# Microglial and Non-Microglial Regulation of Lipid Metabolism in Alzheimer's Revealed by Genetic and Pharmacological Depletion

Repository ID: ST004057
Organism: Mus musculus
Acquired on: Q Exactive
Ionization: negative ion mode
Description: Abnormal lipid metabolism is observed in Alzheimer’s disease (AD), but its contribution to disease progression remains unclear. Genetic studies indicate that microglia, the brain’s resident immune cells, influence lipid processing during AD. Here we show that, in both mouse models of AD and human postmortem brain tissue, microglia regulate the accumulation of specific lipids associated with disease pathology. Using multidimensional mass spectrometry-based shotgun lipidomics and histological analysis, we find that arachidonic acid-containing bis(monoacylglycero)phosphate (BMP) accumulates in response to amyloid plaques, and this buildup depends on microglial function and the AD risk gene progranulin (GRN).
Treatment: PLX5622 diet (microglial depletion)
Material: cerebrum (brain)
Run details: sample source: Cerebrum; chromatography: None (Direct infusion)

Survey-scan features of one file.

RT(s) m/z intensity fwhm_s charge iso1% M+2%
234 886.605 3.6e4 4 1 49 -
234 814.561 3.6e4 4 1 52 -
234 726.543 3.6e4 5 1 43 -
234 948.840 3.5e4 4 - - -
234 973.783 3.5e4 4 1 53 -
234 832.549 3.5e4 4 - - -
234 938.832 3.4e4 3 - - -
234 769.502 3.4e4 4 1 39 -
234 982.842 3.4e4 3 - - -
234 576.953 3.4e4 5 - - -
234 794.547 3.4e4 3 1 50 -
234 617.357 3.3e4 4 - - -
234 718.466 3.3e4 5 1 64 -
234 820.513 3.3e4 4 1 43 -
234 709.943 3.3e4 5 - - -
234 673.395 3.2e4 4 - - -
234 772.528 3.1e4 5 - - -
234 575.946 3.0e4 4 - - -
234 713.494 2.8e4 4 2 96 -
234 752.848 2.8e4 4 - - -
234 804.518 2.8e4 3 1 48 -
234 882.850 2.8e4 3 - - -
234 784.486 2.7e4 4 2 97 -
234 567.535 2.7e4 3 1 39 -
234 710.469 2.7e4 6 2 80 -
234 587.346 2.6e4 4 - - -
234 860.591 2.6e4 4 1 72 -
234 758.934 2.5e4 4 - - -
234 858.926 2.4e4 3 - - -
234 942.926 2.4e4 4 - - -
234 892.617 2.3e4 4 - - -
234 861.549 2.3e4 3 1 59 -
234 558.955 2.2e4 4 - - -
234 686.856 2.1e4 3 - - -
234 842.590 2.1e4 3 1 56 -
234 690.943 2.1e4 5 - - -
234 665.440 2.1e4 4 1 37 -
234 734.472 2.0e4 3 2 115 -
234 610.450 2.0e4 5 - - -
234 784.549 1.9e4 4 - - -
234 975.921 1.9e4 4 1 42 -
234 782.498 1.9e4 3 1 55 -
234 722.512 1.9e4 4 - - -
234 709.370 1.9e4 4 - - -
234 771.394 1.9e4 5 - - -
234 578.274 1.8e4 4 - - -
234 796.486 1.8e4 4 - - -
234 590.951 1.8e4 3 - - -
234 759.478 1.8e4 3 2 144 -
234 855.500 1.8e4 5 - - -
234 712.486 1.8e4 3 - - -
234 591.950 1.8e4 4 - - -
234 700.526 1.8e4 4 - - -
234 944.824 1.8e4 4 - - -
234 691.944 1.7e4 4 - - -
234 661.383 1.7e4 5 - - -
234 791.938 1.7e4 4 - - -
234 560.454 1.7e4 4 - - -
234 660.448 1.6e4 4 - - -
234 743.441 1.6e4 4 - - -
234 876.587 1.6e4 4 - - -
234 684.540 1.6e4 4 - - -
234 728.559 1.6e4 5 - - -
234 771.478 1.6e4 5 - - -
234 643.383 1.6e4 5 - - -
234 758.497 1.6e4 4 - - -
234 607.473 1.6e4 4 - - -
234 841.500 1.6e4 5 - - -
234 593.449 1.5e4 5 - - -
234 624.953 1.5e4 5 - - -
234 587.504 1.5e4 4 - - -
234 580.963 1.5e4 3 - - -
234 916.852 1.5e4 4 - - -
234 744.554 1.5e4 5 - - -
240 747.478 8.1e4 3 - - -
240 938.831 7.2e4 3 - - -
240 815.563 3.3e4 3 - - -
240 568.438 2.8e4 3 - - -
